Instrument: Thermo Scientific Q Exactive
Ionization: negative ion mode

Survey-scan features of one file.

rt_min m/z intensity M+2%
15.14 779.960 2.7e5 -
15.14 580.958 2.4e5 -
15.14 512.985 2.3e5 -
15.14 424.982 2.3e5 -
15.14 322.995 2.3e5 -
15.14 856.975 2.2e5 -
15.15 387.263 7.4e5 -
15.15 696.988 6.3e5 -
15.15 442.992 5.4e5 -
15.15 668.976 3.7e5 -
15.15 623.969 2.9e5 -
15.15 534.492 2.8e5 -
15.15 553.987 2.8e5 -
15.15 658.975 2.8e5 -
15.15 521.968 2.3e5 -
15.15 504.994 2.0e5 -
15.15 529.986 1.6e5 -
15.15 305.855 1.2e5 -
15.15 621.960 1.2e5 -
15.15 709.978 3.5e5 -
15.15 762.960 3.5e5 -
15.15 844.962 3.5e5 -
15.15 627.975 3.4e5 -
15.15 171.139 3.2e5 -
15.15 832.982 2.4e5 -
15.15 390.294 2.4e5 -
15.15 524.995 2.1e5 -
15.15 697.953 1.7e5 -
15.16 322.000 3.8e5 -
15.16 670.906 2.4e5 -
15.16 554.012 2.1e5 -
15.16 752.909 1.9e5 -
15.16 223.129 7.0e5 -
15.16 778.990 4.0e5 -
15.16 118.041 2.5e5 -
15.16 591.949 1.6e5 -
15.17 532.981 4.8e5 -
15.17 115.040 4.1e5 -
15.17 468.696 3.1e5 -
15.17 265.016 1.9e5 -
15.17 450.979 3.7e5 -
15.17 115.076 3.4e5 -
15.17 429.023 2.6e5 -
15.17 594.988 2.5e5 -
15.17 508.963 2.4e5 -
15.17 551.443 1.7e5 -
15.17 412.992 1.6e5 -
15.17 672.944 1.5e5 -
15.17 263.149 1.5e5 -
15.18 550.949 6.8e5 -
15.18 468.945 5.9e5 -
15.18 82.003 4.0e5 -
15.18 158.989 3.8e5 -
15.18 680.956 2.9e5 -
15.18 544.940 2.9e5 -
15.18 448.968 1.7e5 -
15.18 360.989 4.7e5 -
15.18 626.943 1.5e5 -
15.18 740.976 1.4e5 -
15.19 614.985 5.9e5 -
15.19 462.937 3.0e5 -
15.19 506.900 2.6e5 -
15.19 324.083 1.5e5 -
15.19 563.471 1.5e5 -
15.19 582.966 1.4e5 -
15.19 182.012 4.5e5 -
15.19 417.322 3.3e5 -
15.19 347.020 3.0e5 -
15.19 284.962 2.8e5 -
15.19 588.904 2.8e5 -
15.19 180.977 2.2e5 -
15.19 262.980 1.4e5 -
15.20 73.029 5.6e5 -
15.20 225.994 4.6e5 -
15.20 261.978 3.7e5 -
15.20 307.997 3.0e5 -
15.21 368.976 4.8e5 -
15.21 386.942 4.5e5 -
15.21 142.075 2.5e5 -
15.21 375.178 1.9e5 -
15.21 480.967 1.7e5 -
15.21 598.954 1.5e5 -
15.22 122.022 6.0e5 -
15.22 117.001 2.3e5 -
15.22 201.020 5.3e5 -
15.22 424.898 2.8e5 -
15.22 267.090 2.3e5 -
15.22 258.986 1.9e5 -
15.22 200.054 1.7e5 -
15.22 160.962 1.7e5 -
15.23 242.965 3.7e5 -
15.23 402.916 3.3e5 -
15.23 96.999 3.1e5 -
15.23 484.919 2.8e5 -
15.23 258.047 1.7e5 -
15.23 118.051 1.7e5 -
15.23 566.922 1.7e5 -
15.23 222.034 1.4e5 -
15.23 186.038 1.3e5 -
15.23 145.061 1.3e5 -
15.23 203.032 1.2e5 -
15.23 120.016 9.7e5 -
15.23 180.037 7.5e5 -
15.23 236.065 5.9e5 -
15.23 137.027 3.1e5 -
15.23 166.983 3.1e5 -
15.23 82.003 3.0e5 -
15.23 101.006 2.4e5 -
15.23 135.045 2.3e5 -
15.23 352.212 2.0e5 -
15.23 318.068 1.9e5 -
15.23 303.033 1.5e5 -
15.23 93.046 1.4e5 -
15.24 126.905 1.0e6 -
15.24 222.029 3.0e5 -
15.24 156.998 1.5e5 -
15.24 176.044 1.3e5 -
15.24 197.048 5.0e5 -
15.25 265.074 3.8e5 -
15.25 304.939 2.8e5 -
15.25 239.039 2.0e5 -
15.25 549.951 1.8e5 -
15.25 281.051 1.5e5 -
15.25 78.936 1.3e5 -
15.25 227.005 1.3e5 -
15.25 92.034 1.2e5 -
15.25 181.034 4.9e5 -
15.25 380.934 4.8e5 -
15.25 100.009 1.8e5 -
15.25 185.076 1.5e5 -
15.25 247.984 1.5e5 -
15.25 146.024 1.4e5 -
15.26 278.986 2.9e5 -
15.26 215.015 2.6e5 -
15.26 82.003 2.6e5 -
15.26 104.035 1.9e5 -
15.26 178.896 1.6e5 -
15.26 96.939 3.4e5 -
15.27 157.123 4.9e5 -
15.27 157.994 2.0e5 -
15.27 87.045 2.3e5 -
15.28 97.000 3.5e5 -
15.28 196.994 8.7e5 -
15.28 116.071 6.4e5 -
15.28 78.981 1.3e5 -
15.29 73.029 5.1e5 -
15.29 328.058 1.6e5 -
15.29 286.973 3.2e5 -
15.29 147.067 3.1e5 -
15.29 260.892 2.9e5 -
15.29 233.086 2.4e5 -
15.29 280.921 1.2e5 -
15.29 283.028 1.2e5 -
15.29 344.958 1.2e5 -
15.30 96.939 3.5e5 -
15.30 633.126 1.5e5 -
15.30 235.181 1.4e5 -
15.30 342.895 3.1e5 -
15.31 82.003 2.1e5 -
15.31 106.041 1.3e5 -
15.32 74.024 1.2e5 -
15.32 116.071 6.2e5 -
15.32 179.976 4.0e5 -
15.32 242.080 3.9e5 -
15.32 223.128 3.5e5 -
15.32 320.913 3.4e5 -
15.32 527.969 3.0e5 -
15.32 238.910 2.1e5 -
15.32 142.074 2.0e5 -
15.32 305.196 1.9e5 -
15.33 105.989 5.7e5 -
15.33 97.000 3.7e5 -
15.33 130.060 1.3e5 -
15.33 222.909 1.2e5 -
15.33 434.947 1.2e5 -
15.33 240.947 1.4e5 -
15.34 83.025 4.5e5 -
15.34 149.055 2.4e5 -
15.34 298.931 8.8e5 -
15.34 224.165 4.8e5 -
15.34 96.939 4.0e5 -
15.34 141.965 1.7e5 -
15.35 223.124 2.4e5 -
15.36 115.040 4.0e5 -
15.37 105.989 6.8e5 -
15.37 97.000 3.9e5 -
15.37 78.981 1.5e5 -
15.37 305.191 1.3e5 -
15.37 143.107 3.3e5 -
15.37 82.003 1.6e5 -
15.37 262.955 1.4e5 -
15.38 96.938 4.2e5 -
15.38 155.027 1.2e5 -
15.38 101.061 3.2e5 -
15.38 239.039 1.5e5 -
15.39 73.029 6.1e5 -
15.39 199.170 1.6e5 -
15.39 132.923 1.3e5 -
15.39 140.960 4.8e5 -
15.39 222.915 1.9e5 -
15.39 282.111 1.2e5 -
15.40 154.947 3.0e5 -
15.40 101.981 2.5e5 -
15.40 89.024 3.6e5 -
15.41 172.958 5.9e5 -
15.41 85.999 4.6e5 -
15.42 278.000 1.8e5 -
15.42 232.979 1.3e5 -
15.42 200.023 1.2e5 -
15.43 76.970 2.6e5 -
15.43 115.920 1.9e5 -
15.43 119.976 1.5e5 -
15.43 236.952 8.4e5 -
15.43 204.970 3.2e5 -
15.43 276.949 1.4e5 -
15.44 83.025 6.2e5 -
15.44 156.997 1.7e5 -
15.44 235.953 1.7e5 -
15.45 176.983 5.2e5 -
15.45 114.934 2.1e5 -
15.45 195.905 1.5e5 -
15.45 105.038 6.6e5 -
15.45 99.926 2.3e5 -
15.45 98.974 2.2e5 -
15.45 118.926 1.4e5 -
15.47 117.928 5.1e5 -
15.47 194.905 8.5e5 -
15.48 73.029 5.6e5 -
15.49 85.999 5.2e5 -
15.49 96.939 4.1e5 -
15.50 158.939 6.7e5 -
15.50 89.024 4.0e5 -
15.50 96.999 3.6e5 -
15.50 98.024 2.5e5 -
15.50 223.124 1.3e5 -
15.51 305.068 2.8e5 -
15.51 117.019 1.3e5 -
15.52 97.000 4.1e5 -
15.52 78.981 1.5e5 -
15.53 96.999 3.7e5 -
15.53 78.936 1.5e5 -
15.54 76.970 2.2e5 -
15.54 115.003 1.3e5 -
15.57 97.000 4.0e5 -
15.57 85.999 4.9e5 -
15.59 85.999 4.8e5 -
15.59 97.000 4.4e5 -
15.60 73.029 5.3e5 -
15.60 186.103 1.3e5 -
15.61 89.024 4.2e5 -
15.61 129.092 1.5e5 -
15.63 116.071 6.7e5 -
15.63 96.939 4.4e5 -
15.63 78.936 1.5e5 -
15.64 97.000 4.3e5 -
15.64 116.972 2.9e5 -
15.64 96.938 2.4e5 -
15.64 78.981 1.7e5 -
15.65 89.024 4.3e5 -
15.67 115.076 2.4e5 -
15.69 141.067 1.6e5 -
15.70 87.045 2.1e5 -
15.71 96.938 4.4e5 -
15.72 356.103 1.4e5 -
15.73 283.264 1.5e5 -
15.74 281.107 8.3e5 -
15.74 85.999 3.9e5 -
15.75 156.997 1.7e5 -
15.76 115.040 4.3e5 -
15.76 264.100 1.6e5 -
15.78 85.999 4.0e5 -
15.78 101.024 2.5e5 -
15.79 294.179 1.4e5 -
15.79 101.061 2.8e5 -
15.80 156.997 1.5e5 -
15.80 78.937 1.4e5 -
15.81 96.939 4.2e5 -
15.81 255.233 3.3e5 -
15.83 101.060 2.5e5 -
15.83 97.000 4.5e5 -
15.83 78.981 1.5e5 -
15.84 101.024 2.3e5 -
15.85 134.895 1.8e5 -
15.85 101.061 2.7e5 -
15.85 320.047 1.3e5 -
15.86 141.072 3.6e5 -
15.88 132.867 1.6e5 -
15.90 140.964 9.7e5 -
15.90 96.940 3.6e5 -
15.90 101.061 2.5e5 -
15.91 96.939 4.3e5 -
15.91 92.975 2.2e5 -
15.91 76.970 1.9e5 -
15.92 141.071 9.8e5 -
15.92 97.000 3.9e5 -
15.93 78.937 1.6e5 -
15.94 278.000 1.8e5 -
15.94 123.902 1.2e5 -
15.95 293.176 6.6e5 -
16.00 115.076 2.3e5 -
16.01 140.964 7.4e5 -
16.01 116.972 1.5e5 -
16.02 98.024 2.8e5 -
16.04 74.024 1.2e5 -
16.05 306.076 4.0e5 -
16.05 426.022 3.1e5 -
16.07 96.939 4.3e5 -
16.08 92.975 2.4e5 -
16.09 140.963 8.0e5 -
16.11 611.144 4.3e5 -
16.12 96.939 4.7e5 -
16.12 78.936 1.7e5 -
16.12 101.060 2.0e5 -
16.13 506.991 1.2e5 -
16.14 114.936 1.4e5 -
16.17 140.964 6.7e5 -
16.17 97.000 5.6e5 -
16.19 115.003 3.0e5 -
16.19 92.975 2.5e5 -
16.20 134.017 2.5e5 -
16.20 78.981 2.0e5 -
16.21 505.987 9.4e5 -
16.22 87.009 2.7e5 -
16.23 217.003 1.8e5 -
16.24 101.024 3.1e5 -
16.24 442.016 1.3e5 -
16.25 201.025 8.6e5 -
16.25 191.105 2.9e5 -
16.25 92.975 2.6e5 -
16.25 166.014 1.4e5 -
16.26 96.939 6.1e5 -
16.26 115.040 5.1e5 -
16.26 203.023 1.3e5 -
16.27 97.000 6.2e5 -
16.27 168.043 2.5e5 -
16.27 190.933 2.1e5 -
16.27 521.982 2.1e5 -
16.27 72.993 1.3e5 -
16.28 96.939 6.5e5 -
16.28 78.937 2.2e5 -
16.28 482.960 1.4e5 -
16.30 97.000 6.1e5 -
16.30 336.887 3.3e5 -
16.31 141.071 5.2e5 -
16.31 105.038 4.4e5 -
16.31 140.962 3.7e5 -
16.31 87.009 2.8e5 -
16.31 195.051 2.1e5 -
16.32 92.975 2.7e5 -
16.32 147.030 1.8e5 -
16.32 140.964 5.2e5 -
16.32 115.003 2.7e5 -
16.33 105.038 4.0e5 -
16.33 98.024 2.8e5 -
16.33 101.061 2.1e5 -
16.33 140.962 4.3e5 -
16.33 190.933 3.0e5 -
16.36 191.102 2.8e5 -
16.36 198.917 3.6e5 -
16.36 80.963 1.4e5 -
16.37 87.009 2.9e5 -
16.37 92.975 2.6e5 -
16.37 78.981 2.2e5 -
16.37 456.846 1.7e5 -
16.41 96.940 4.9e5 -
16.41 141.070 4.2e5 -
16.41 129.019 2.2e5 -
16.42 158.925 1.6e5 -
16.42 97.000 6.3e5 -
16.43 143.071 1.3e5 -
16.44 96.939 2.5e5 -
16.45 87.009 3.2e5 -
16.46 122.033 1.7e5 -
16.46 129.055 2.2e5 -
16.46 85.029 1.9e5 -
16.47 98.024 2.7e5 -
16.48 105.038 3.8e5 -
16.48 292.923 3.5e5 -
16.48 115.076 1.9e5 -
16.49 147.030 1.9e5 -
16.49 96.999 4.9e5 -
16.49 112.012 1.5e5 -
16.50 140.962 3.7e5 -
16.50 78.936 2.0e5 -
16.51 191.101 2.4e5 -
16.52 87.009 3.0e5 -
16.52 159.965 2.0e5 -
16.53 97.001 4.3e5 -
16.53 97.000 5.9e5 -
16.53 129.019 2.4e5 -
16.53 115.003 2.1e5 -
16.54 314.905 4.8e5 -
16.54 96.940 4.2e5 -
16.54 196.894 3.8e5 -
16.54 105.038 3.4e5 -
16.57 412.882 2.3e5 -
16.57 105.038 3.6e5 -
16.57 115.076 1.8e5 -
16.58 190.935 3.7e5 -
16.59 96.939 6.1e5 -
